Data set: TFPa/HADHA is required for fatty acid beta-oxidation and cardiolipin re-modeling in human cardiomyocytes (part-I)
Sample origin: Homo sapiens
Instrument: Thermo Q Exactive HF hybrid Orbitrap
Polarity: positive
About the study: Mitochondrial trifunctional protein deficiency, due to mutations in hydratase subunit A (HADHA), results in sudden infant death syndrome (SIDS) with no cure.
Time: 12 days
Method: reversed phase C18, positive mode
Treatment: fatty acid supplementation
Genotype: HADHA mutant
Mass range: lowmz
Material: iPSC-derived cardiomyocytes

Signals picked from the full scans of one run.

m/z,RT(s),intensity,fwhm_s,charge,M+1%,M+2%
135.084,610,5.7e5,22,-,-,-
946.733,610,3.5e5,10,-,-,-
190.050,610,2.1e5,4,-,-,-
854.853,610,2.0e5,3,-,-,-
1005.788,610,8.1e5,6,-,-,-
861.774,610,4.8e5,7,-,-,-
214.954,610,2.2e5,3,-,-,-
213.230,610,2.0e5,5,-,-,-
1007.797,610,2.0e5,5,-,-,-
1070.911,611,1.9e5,7,-,-,-
716.635,611,1.1e6,5,1,51,15
159.011,611,1.0e6,250,-,-,-
247.167,611,3.1e5,2,-,-,-
853.847,611,2.7e5,11,-,-,-
937.805,611,2.4e5,4,1,37,-
935.683,611,1.9e5,5,-,-,-
1034.910,612,6.3e5,5,-,-,-
914.813,612,2.4e5,5,-,-,-
1036.919,612,2.3e5,2,-,-,-
962.816,612,3.3e5,6,-,-,-
227.206,612,2.3e5,3,-,-,-
1071.915,612,2.1e5,4,-,-,-
936.801,613,3.3e5,6,-,-,-
218.446,613,2.2e5,5,-,-,-
956.862,613,1.7e6,4,1,57,-
1020.895,613,1.6e6,9,1,67,-
1052.863,613,9.1e5,5,1,91,-
879.732,613,8.8e5,18,-,-,-
984.886,613,7.7e5,6,-,-,-
218.189,613,6.1e5,5,-,-,-
920.717,613,5.5e5,5,-,-,-
887.789,613,5.2e5,6,1,46,-
370.355,613,4.8e5,5,-,-,-
961.700,613,4.0e5,3,1,88,-
963.820,613,3.5e5,3,-,-,-
218.195,613,3.4e5,5,-,-,-
218.440,613,3.2e5,5,-,-,-
210.084,613,2.4e5,3,-,-,-
954.844,614,1.2e6,7,-,-,-
940.831,614,6.0e5,5,1,57,-
1026.849,614,2.5e6,5,1,71,31
224.692,614,1.7e6,4,2,20,-
224.943,614,1.1e6,4,-,-,-
224.699,614,1.1e6,4,2,15,-
132.138,614,1.0e6,117,-,-,-
919.716,614,9.1e5,5,-,-,-
224.950,614,7.4e5,4,-,-,-
939.813,614,3.9e5,2,-,-,-
480.395,614,3.4e5,4,-,-,-
1008.896,615,2.1e6,9,1,67,35
231.196,615,1.2e6,8,2,23,-
955.853,615,7.9e5,4,-,-,-
231.203,615,6.8e5,8,2,19,-
932.766,615,5.3e5,4,-,-,-
981.865,615,4.7e5,5,-,-,-
231.454,615,4.7e5,6,-,-,-
1054.871,615,3.8e5,4,-,-,-
214.105,615,3.3e5,2,-,-,-
159.030,615,5.8e5,10,-,-,-
966.843,616,4.1e5,3,1,64,-
866.818,616,1.0e6,4,1,61,15
231.447,616,7.3e5,8,-,-,-
945.730,616,6.2e5,11,-,-,-
304.214,616,5.1e5,6,-,-,-
980.863,616,7.3e5,10,-,-,-
924.692,616,6.3e5,9,1,63,-
577.519,616,6.0e5,5,-,-,-
666.618,616,5.9e5,5,1,57,-
139.123,617,5.7e5,153,-,-,-
194.118,617,2.8e5,10,-,-,-
879.820,617,4.6e5,2,1,66,-
801.695,617,4.3e5,4,1,46,-
880.778,618,3.9e5,3,-,-,-
350.254,618,3.6e5,5,-,-,-
523.473,618,3.0e5,3,-,-,-
906.847,619,1.5e6,5,1,60,19
1035.914,619,3.6e5,12,-,-,-
955.772,619,2.6e6,11,-,-,-
957.778,619,6.0e5,3,-,-,-
205.685,619,4.9e5,5,-,-,-
393.291,619,3.1e5,8,-,-,-
205.691,619,2.7e5,6,-,-,-
1078.880,619,2.5e5,6,-,-,-
130.164,619,2.4e5,5,-,-,-
205.936,619,2.3e5,4,-,-,-
932.863,619,2.7e6,6,1,72,-
886.785,619,6.5e5,18,-,-,-
549.488,619,6.0e5,5,-,-,-
869.699,619,4.9e5,6,1,76,-
906.793,619,4.2e5,4,1,62,-
195.123,619,3.2e5,3,-,-,-
843.685,619,2.9e5,3,-,-,-
911.683,619,2.5e5,3,-,-,-
1079.883,620,2.3e5,4,-,-,-
578.524,620,2.1e5,8,-,-,-
214.080,621,1.3e6,5,-,-,-
210.058,621,2.8e5,6,-,-,-
212.189,621,1.2e6,6,-,-,-
212.195,621,8.4e5,6,2,14,-
212.439,621,7.4e5,6,-,-,-
905.835,621,7.2e5,5,-,-,-
551.504,621,2.6e5,3,-,-,-
772.682,621,2.4e5,3,-,-,-
214.102,622,7.8e5,2,-,-,-
692.634,622,6.9e5,5,1,70,-
934.870,622,6.3e5,6,-,-,-
890.814,622,4.9e5,4,-,-,-
212.446,622,4.3e5,5,-,-,-
930.847,622,9.4e5,6,-,-,-
889.796,622,3.7e5,5,-,-,-
912.801,622,1.3e6,8,1,50,23
904.823,622,1.1e6,12,-,-,-
218.699,622,9.5e5,6,2,21,-
218.950,622,6.3e5,4,-,-,-
939.820,622,3.8e5,12,-,-,-
576.507,622,3.1e5,2,-,-,-
212.691,622,2.5e5,6,-,-,-
232.120,623,1.0e6,60,-,-,-
1052.863,623,5.0e5,6,1,85,-
158.023,623,1.9e5,6,-,-,-
601.519,623,3.3e5,4,-,-,-
218.692,624,1.5e6,5,2,17,-
878.799,624,1.3e6,4,-,-,-
218.943,624,9.3e5,5,-,-,-
931.850,624,6.2e5,5,-,-,-
575.504,624,5.9e5,6,-,-,-
895.715,624,5.8e5,4,-,-,-
1047.913,624,5.7e5,15,-,-,-
915.812,624,3.5e5,4,-,-,-
916.830,624,4.5e5,6,-,-,-
874.657,624,3.9e5,3,-,-,-
937.699,624,3.4e5,5,-,-,-
1072.928,624,4.2e5,6,1,76,-
1022.902,624,4.0e5,5,-,-,-
338.233,624,3.9e5,5,-,-,-
956.775,626,1.8e6,4,1,37,-
1046.912,626,7.6e5,11,-,-,-
938.816,626,5.7e5,10,-,-,-
1060.925,626,3.8e5,8,-,-,-
1035.915,626,3.5e5,4,-,-,-
237.700,626,2.8e5,7,-,-,-
244.204,626,2.3e5,11,-,-,-
981.787,626,1.9e6,11,-,-,-
983.794,626,5.6e5,3,-,-,-
882.791,626,4.8e5,4,-,-,-
973.890,626,3.9e5,6,-,-,-
693.637,626,3.7e5,2,-,-,-
964.830,626,3.4e5,2,-,-,-
158.154,626,2.8e5,2,-,-,-
772.682,626,2.7e5,4,-,-,-
237.951,626,2.3e5,16,-,-,-
138.091,627,3.1e5,3,-,-,-
224.201,627,1.9e5,9,-,-,-
214.073,627,3.7e5,5,-,-,-
302.144,627,3.0e5,6,-,-,-
135.084,628,5.6e5,17,-,-,-
908.764,628,3.5e5,5,-,-,-
142.004,628,2.4e5,2,-,-,-
901.908,628,3.7e5,8,-,-,-
1073.928,628,2.0e5,3,-,-,-
986.902,629,5.3e5,9,-,-,-
921.731,629,5.3e5,7,1,55,-
900.885,629,4.8e5,5,-,-,-
957.867,629,4.1e5,6,-,-,-
1061.929,629,3.4e5,12,-,-,-
963.715,629,3.3e5,3,1,56,-
480.395,629,2.8e5,7,-,-,-
151.028,629,2.3e5,2,-,-,-
883.793,629,2.3e5,3,-,-,-
856.776,629,2.2e5,6,-,-,-
982.792,629,1.4e6,11,-,-,-
942.843,629,4.2e5,8,1,62,-
964.832,629,3.5e5,6,-,-,-
1098.944,629,2.1e5,3,-,-,-
353.252,629,1.8e5,7,-,-,-
1007.803,630,8.2e5,4,1,82,-
1033.818,630,3.4e5,4,-,-,-
226.217,630,2.6e5,2,-,-,-
301.141,630,1.6e6,8,-,-,-
214.080,630,9.6e5,3,-,-,-
419.316,630,2.0e5,6,-,-,-
142.996,630,1.8e5,9,-,-,-
1030.871,630,1.2e6,6,-,-,-
1034.821,630,3.9e5,5,-,-,-
413.266,630,3.8e5,4,1,27,-
323.197,630,3.0e5,4,-,-,-
218.085,630,2.4e5,4,-,-,-
532.439,630,2.2e5,11,-,-,-
216.095,631,7.3e5,25,-,-,-
810.756,631,5.2e5,4,-,-,-
130.164,631,2.7e5,6,-,-,-
247.167,631,2.7e5,18,-,-,-
130.164,631,2.5e5,5,-,-,-
226.951,631,2.3e5,2,-,-,-
338.341,631,2.0e5,3,-,-,-
862.787,631,2.5e6,7,1,53,22
836.770,631,1.7e6,5,1,56,14
211.193,631,8.2e5,16,-,-,-
493.408,631,3.8e5,5,-,-,-
279.177,631,2.8e5,8,-,-,-
